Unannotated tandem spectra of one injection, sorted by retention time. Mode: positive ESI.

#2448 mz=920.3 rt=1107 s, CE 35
strong (>30%): 303.2 757.1 758.1
medium (5-30%): 304.2 465.1 466.1 759.2
weak (<5%): 447.3 467.1

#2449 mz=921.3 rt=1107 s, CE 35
strong (>30%): 303.1 757.2
medium (5-30%): 304.2 465.1 466.1 758.2 759.2
weak (<5%): 305.2 627.1

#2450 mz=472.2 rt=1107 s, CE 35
strong (>30%): 454.3 455.3
medium (5-30%): 236.2 383.2 397.2 401.2 456.4
weak (<5%): 220.2 221.3 237.2 356.3 373.3 374.4 384.2 398.3 402.3 415.2

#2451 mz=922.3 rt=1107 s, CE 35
strong (>30%): 303.1 304.1 758.2
medium (5-30%): 305.1 465.1 466.2 757.4 759.2
weak (<5%): 467.2 760.2

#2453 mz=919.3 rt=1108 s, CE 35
strong (>30%): 303.1 757.1
medium (5-30%): 304.2 465.1 758.2
weak (<5%): 466.2 627.1

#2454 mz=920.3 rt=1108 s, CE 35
strong (>30%): 303.2 757.1
medium (5-30%): 304.2 465.1 466.1 758.1 759.2
weak (<5%): 305.2

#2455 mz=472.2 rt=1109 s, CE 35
strong (>30%): 454.3 455.3
medium (5-30%): 236.2 383.2 384.2 397.2 401.4 456.3
weak (<5%): 220.2 234.3 237.2 356.1 373.2 398.2 402.4

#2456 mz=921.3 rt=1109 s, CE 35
strong (>30%): 303.1 757.2 758.1
medium (5-30%): 304.2 465.1 466.1 759.1
weak (<5%): 305.3 467.1

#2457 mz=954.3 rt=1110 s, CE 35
strong (>30%): 919.1 935.3
medium (5-30%): 636.5 644.4 718.2 719.1 725.3 790.2 791.5 799.7 806.7 863.8 865.3 873.1 893.2 904.3 922.3 936.5

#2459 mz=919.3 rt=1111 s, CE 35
strong (>30%): 303.1 757.1
medium (5-30%): 304.2 465.1 758.1
weak (<5%): 466.1 595.1

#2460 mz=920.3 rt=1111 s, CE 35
strong (>30%): 303.1 757.2 758.2
medium (5-30%): 304.1 465.1 759.3
weak (<5%): 305.1 466.1 467.3 627.3

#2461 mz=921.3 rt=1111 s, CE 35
strong (>30%): 303.1 465.1 757.1 758.1
medium (5-30%): 304.2 466.0 759.2
weak (<5%): 305.1 467.2 627.2 760.3

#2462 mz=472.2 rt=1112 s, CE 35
strong (>30%): 454.3 455.3
medium (5-30%): 236.2 373.3 383.3 397.3 401.3 456.4
weak (<5%): 220.2 221.2 222.1 237.1 356.3 382.3 384.3 398.3 399.2 402.2

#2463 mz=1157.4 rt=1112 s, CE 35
strong (>30%): 685.2 1139.2
medium (5-30%): 521.3 522.5 523.3 668.2 683.1 684.2 686.3 830.1 976.2 977.2 978.3 1121.3 1122.2 1137.3 1138.5 1140.2

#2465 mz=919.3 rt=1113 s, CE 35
strong (>30%): 303.1 757.2
medium (5-30%): 304.1 465.1 758.2
weak (<5%): 466.2 627.2

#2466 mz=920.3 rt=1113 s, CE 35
strong (>30%): 303.1 757.1 758.2
medium (5-30%): 304.2 465.1 759.2
weak (<5%): 305.3 466.2 595.2

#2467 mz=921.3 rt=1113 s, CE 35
strong (>30%): 303.1 757.2 758.1
medium (5-30%): 304.2 465.1 759.2
weak (<5%): 305.2 466.2 760.0

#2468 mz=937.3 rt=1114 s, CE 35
strong (>30%): 321.1 483.0 612.9 774.9 918.4 919.3
medium (5-30%): 293.1 303.2 628.7 644.8 757.2 773.0 789.5 861.6 881.7 904.1 917.6 920.4

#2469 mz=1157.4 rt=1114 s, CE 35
strong (>30%): 521.3 683.2 685.2 1137.2 1139.3
medium (5-30%): 522.4 523.3 684.1 830.2 845.1 975.1 976.2 977.2 978.3 1121.3 1122.3 1138.5 1140.3

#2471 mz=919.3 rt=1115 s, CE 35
strong (>30%): 303.1 757.1
medium (5-30%): 304.2 465.1 758.2
weak (<5%): 257.1 464.5 466.2

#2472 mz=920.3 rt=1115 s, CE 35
strong (>30%): 303.1 757.1
medium (5-30%): 304.2 465.1 466.1 758.2 759.1
weak (<5%): 302.2 305.2

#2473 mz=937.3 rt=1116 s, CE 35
strong (>30%): 321.1 483.0 612.9 774.8 919.3
medium (5-30%): 293.2 303.2 387.2 566.1 580.6 629.1 645.0 756.8 772.9 839.9 854.4 903.8 918.0

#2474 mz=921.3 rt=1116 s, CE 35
strong (>30%): 303.2 757.1 758.2
medium (5-30%): 304.1 465.1 466.1 759.3
weak (<5%): 305.3 447.3 467.3 595.1 627.3 760.4

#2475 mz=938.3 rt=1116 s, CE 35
strong (>30%): 321.1 482.8 613.0 774.7
medium (5-30%): 293.1 303.1 322.1 465.3 592.9 594.8 614.1 628.4 629.2 644.8 775.9 791.0 919.2 921.8

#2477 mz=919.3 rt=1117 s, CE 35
strong (>30%): 303.1 757.1
medium (5-30%): 304.2 465.1 758.2
weak (<5%): 466.1

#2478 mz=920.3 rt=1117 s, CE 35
strong (>30%): 303.1 465.1 757.1 758.1
medium (5-30%): 304.2 759.3
weak (<5%): 305.3 447.2 466.2

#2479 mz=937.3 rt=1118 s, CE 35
strong (>30%): 293.2 321.1 482.8 629.0 774.6
medium (5-30%): 303.1 387.2 465.2 483.4 595.0 612.9 644.9 701.1 775.2 903.1 917.4 918.6 919.3

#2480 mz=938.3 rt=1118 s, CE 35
strong (>30%): 321.1 483.0 613.0 774.7
medium (5-30%): 293.3 303.2 413.2 431.0 465.2 467.0 595.1 629.0 644.8 757.1 775.7 882.1 904.3 919.1

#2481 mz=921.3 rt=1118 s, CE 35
strong (>30%): 303.2 757.2
medium (5-30%): 304.2 465.1 758.2 759.2
weak (<5%): 305.2 429.4 466.2 467.2 627.2 760.2

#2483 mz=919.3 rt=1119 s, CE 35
strong (>30%): 303.1 757.2
medium (5-30%): 302.4 304.1 465.1 758.1
weak (<5%): 464.4 466.2 595.0

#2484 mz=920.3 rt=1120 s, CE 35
strong (>30%): 303.1 757.2 758.2
medium (5-30%): 304.2 465.1 466.1 756.5 759.2
weak (<5%): 305.2 627.2

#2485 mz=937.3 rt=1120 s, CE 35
strong (>30%): 321.0 483.2 613.0 774.6
medium (5-30%): 293.1 303.2 455.1 482.6 629.1 644.8 775.3 790.8 846.9 854.3 857.4 903.1 918.3 919.4

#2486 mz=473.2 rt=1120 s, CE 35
strong (>30%): 222.1 272.1 290.2 454.3 455.3
medium (5-30%): 146.2 165.1 220.3 236.3 254.2 292.6 293.3 310.3 383.3 397.4 401.2 456.4 457.4

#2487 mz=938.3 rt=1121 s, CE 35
strong (>30%): 293.1 321.1 482.8 644.8
medium (5-30%): 303.2 606.4 612.3 613.0 614.0 628.7 757.4 758.4 762.3 775.0 776.0 847.4 918.9 920.0

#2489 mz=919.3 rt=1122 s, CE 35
strong (>30%): 303.1 757.2
medium (5-30%): 304.2 465.0 756.3 758.2
weak (<5%): 447.3 466.2

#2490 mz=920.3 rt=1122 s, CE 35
strong (>30%): 303.1 757.2 758.2
medium (5-30%): 304.2 465.1 466.2 759.2
weak (<5%): 302.1 305.3

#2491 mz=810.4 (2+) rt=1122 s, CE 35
strong (>30%): 680.1 736.6
medium (5-30%): 665.9 666.6 681.1 722.7 737.5 788.2 794.1 1065.6 1164.6 1165.6 1221.6 1222.6
weak (<5%): 727.6 793.5 994.4 1066.6

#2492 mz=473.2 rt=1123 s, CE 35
strong (>30%): 222.2 272.1 290.1 454.4 455.3
medium (5-30%): 146.2 165.2 221.3 254.3 273.3 293.2 310.3 397.7 401.3 452.8 453.7 456.3 457.4

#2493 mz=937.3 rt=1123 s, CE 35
strong (>30%): 321.1 629.0 644.4 663.4 708.3 711.2 714.2 773.3 774.2 781.8 791.8 807.7 849.1 872.7 882.4 918.6 919.2 920.5

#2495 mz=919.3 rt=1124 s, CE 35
strong (>30%): 303.1 757.1
medium (5-30%): 304.1 465.1 758.2
weak (<5%): 447.1 466.2 627.0

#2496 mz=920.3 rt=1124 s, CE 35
strong (>30%): 303.1 757.2
medium (5-30%): 304.1 465.1 466.2 756.5 758.1 759.1
weak (<5%): 305.2

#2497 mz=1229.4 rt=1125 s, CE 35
strong (>30%): 1195.3 1196.2 1197.2
medium (5-30%): 579.2 741.2 742.1 743.2 1033.2 1034.2 1035.2 1198.2
weak (<5%): 580.2 581.4 903.3 905.3 995.3 1036.2 1179.2

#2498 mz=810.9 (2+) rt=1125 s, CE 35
strong (>30%): 680.1 736.6
medium (5-30%): 666.2 681.1 722.8 727.7 737.6 788.0 788.6 793.2 1065.5 1164.6 1165.6 1221.6 1222.6
weak (<5%): 994.6 1066.5 1166.7

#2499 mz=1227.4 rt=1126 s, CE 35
strong (>30%): 1195.2 1196.3
medium (5-30%): 579.3 741.1 742.2 1033.1 1034.2
weak (<5%): 403.2 431.2 580.2 687.2 724.2 833.4 903.2 904.3 1185.6 1199.9

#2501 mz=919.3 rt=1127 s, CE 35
strong (>30%): 303.1 757.1
medium (5-30%): 304.2 465.1 758.2
weak (<5%): 466.1

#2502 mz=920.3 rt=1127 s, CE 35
strong (>30%): 303.1 757.1
medium (5-30%): 304.2 465.1 758.1 759.2
weak (<5%): 305.2 447.1 466.0 627.0

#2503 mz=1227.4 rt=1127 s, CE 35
strong (>30%): 1195.2 1196.2
medium (5-30%): 579.2 580.1 741.1 742.2 903.2 1033.1 1034.2
weak (<5%): 849.3 851.2 904.3 990.9 995.1 1013.4 1180.4 1186.6 1199.9

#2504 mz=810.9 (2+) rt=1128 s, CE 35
strong (>30%): 679.9 680.6 736.7
medium (5-30%): 666.1 722.7 728.0 737.6 788.1 789.1 793.8 994.5 1065.5 1164.6 1165.6 1166.6 1221.6 1222.6
weak (<5%): 723.7

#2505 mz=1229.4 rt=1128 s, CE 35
strong (>30%): 1195.2 1196.2 1197.2
medium (5-30%): 579.2 741.1 742.2 1033.2 1034.1 1198.1
weak (<5%): 562.2 580.2 723.2 743.2 851.0 903.3 935.3 995.3 1035.2

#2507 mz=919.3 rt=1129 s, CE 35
strong (>30%): 303.1 757.1
medium (5-30%): 304.2 465.1 466.2 758.2
weak (<5%): 302.5 594.9

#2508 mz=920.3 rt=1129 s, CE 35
strong (>30%): 303.1 757.1 758.1
medium (5-30%): 304.1 465.1 466.1 759.2
weak (<5%): 305.2 447.1 467.2 627.1

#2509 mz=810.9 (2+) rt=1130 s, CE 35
strong (>30%): 680.1 736.4 737.1 1164.6
medium (5-30%): 666.1 681.1 722.3 723.1 727.7 738.1 788.0 788.7 793.6 994.6 1065.7 1165.6 1221.6 1222.6

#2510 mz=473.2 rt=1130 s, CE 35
strong (>30%): 222.2 293.2 454.3 455.4
medium (5-30%): 165.2 236.3 253.2 271.8 310.1 381.9 383.3 384.4 409.0 432.6 456.3 457.3 458.6 462.5

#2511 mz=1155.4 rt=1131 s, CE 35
strong (>30%): 1137.2
medium (5-30%): 521.2 683.3 684.2 975.2 976.2 1138.2
weak (<5%): 522.4 539.3 631.3 665.3 701.2 793.3 845.2 846.3 863.2 1119.3 1120.4

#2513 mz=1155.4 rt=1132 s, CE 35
strong (>30%): 1137.2
medium (5-30%): 521.2 683.2 684.3 975.2 976.3 1138.3
weak (<5%): 522.3 539.2 631.2 701.2 793.2 845.3 846.2 863.2 955.2 1083.9 1120.2

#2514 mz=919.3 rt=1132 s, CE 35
strong (>30%): 303.1 757.1
medium (5-30%): 304.1 465.1 756.5 758.3
weak (<5%): 466.2 611.2

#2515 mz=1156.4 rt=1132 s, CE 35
strong (>30%): 1137.2 1138.3
medium (5-30%): 683.3 684.2 975.2 976.3 1139.3
weak (<5%): 521.2 522.3 539.3 649.2 685.3 701.2 845.2 863.1 977.3 1119.3

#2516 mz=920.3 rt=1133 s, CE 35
strong (>30%): 303.1 465.1 757.1 758.2
medium (5-30%): 304.2 466.1 759.2
weak (<5%): 305.0 627.3

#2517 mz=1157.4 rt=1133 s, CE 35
strong (>30%): 1137.3 1138.2
medium (5-30%): 683.2 1139.3
weak (<5%): 521.3 522.3 539.3 649.5 684.2 685.2 701.2 863.3 975.2 976.2 977.2

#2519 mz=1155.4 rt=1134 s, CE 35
strong (>30%): 1137.2
medium (5-30%): 521.2 683.2 684.3 975.2 976.2 1138.2
weak (<5%): 432.9 522.3 539.3 701.1 793.3 845.3 1119.2 1120.3

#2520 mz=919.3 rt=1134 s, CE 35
strong (>30%): 303.2 757.1
medium (5-30%): 304.1 465.1 758.1
weak (<5%): 466.2 611.3

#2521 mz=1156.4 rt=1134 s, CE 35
strong (>30%): 1137.3 1138.2
medium (5-30%): 683.2 684.2 975.2 976.2 1139.3
weak (<5%): 521.2 522.3 539.2 685.3 701.2 793.3 845.3 977.3 1119.4 1120.3 1121.4

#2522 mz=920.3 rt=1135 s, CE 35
strong (>30%): 303.2 757.2 758.2
medium (5-30%): 304.1 465.1 759.3
weak (<5%): 305.2 466.2

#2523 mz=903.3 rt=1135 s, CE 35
strong (>30%): 287.1 741.2
medium (5-30%): 288.1 449.2 742.3 859.2 860.2
weak (<5%): 431.3 450.2 635.8 883.2 886.7

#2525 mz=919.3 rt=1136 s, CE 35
strong (>30%): 303.1 757.2
medium (5-30%): 304.1 465.1 758.1
weak (<5%): 466.2 595.1

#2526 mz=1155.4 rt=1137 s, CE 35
strong (>30%): 1137.2
medium (5-30%): 521.2 683.2 684.2 975.2 976.2 1138.2
weak (<5%): 522.4 539.1 613.3 665.3 701.3 845.3 863.2 956.3 1063.8 1119.3 1120.3

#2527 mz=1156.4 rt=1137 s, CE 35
strong (>30%): 1137.2 1138.2
medium (5-30%): 683.2 684.2 975.2 976.3 1139.2
weak (<5%): 521.2 522.3 649.2 685.4 701.2 846.0 863.2 977.3 1057.4 1064.4 1121.3

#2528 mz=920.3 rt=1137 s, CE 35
strong (>30%): 303.2 757.2
medium (5-30%): 304.3 465.1 758.2 759.2
weak (<5%): 305.3 447.3 466.1 610.1 611.2 691.3 837.1

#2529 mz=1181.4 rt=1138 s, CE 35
strong (>30%): 727.3 889.2 981.2
medium (5-30%): 477.2 631.2 657.2 728.2 793.2 819.1 820.3 837.2 890.4 931.3 982.2 999.3
weak (<5%): 658.2 675.1 936.0

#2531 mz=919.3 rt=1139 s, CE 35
strong (>30%): 303.2 757.1
medium (5-30%): 304.2 465.0 758.2
weak (<5%): 466.2 595.1 610.1 627.1 691.2 772.8 837.5 838.3

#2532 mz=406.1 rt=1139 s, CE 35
strong (>30%): 388.1
medium (5-30%): 250.1 268.2 389.2
weak (<5%): 121.1 124.1 251.2 269.2 370.1 371.2

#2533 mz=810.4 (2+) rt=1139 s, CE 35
strong (>30%): 679.9 680.5 736.4 737.1 1164.6
medium (5-30%): 666.1 722.6 727.5 728.2 788.0 789.0 793.2 994.5 1065.5 1066.4 1165.6 1221.6 1222.7

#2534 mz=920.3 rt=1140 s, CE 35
strong (>30%): 303.1 757.1 758.2
medium (5-30%): 304.1 465.2 759.2 837.2
weak (<5%): 292.9 305.2 449.0 466.2 603.2 610.4 627.2 691.0 691.7 765.3 838.1

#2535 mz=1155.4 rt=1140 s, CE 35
strong (>30%): 683.2 1137.2
medium (5-30%): 521.3 684.2 975.2 976.2 1064.0 1138.3
weak (<5%): 539.3 701.0 845.1 846.4 918.3 1065.1 1072.3 1073.8 1083.5 1101.3

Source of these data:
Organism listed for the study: Solanum melongena
MS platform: LTQ-FT (Thermo Fisher Scientific)
This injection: tissue: peel of fruit; cultivar: Senryounigou; organism: Solanum melongena
Dataset: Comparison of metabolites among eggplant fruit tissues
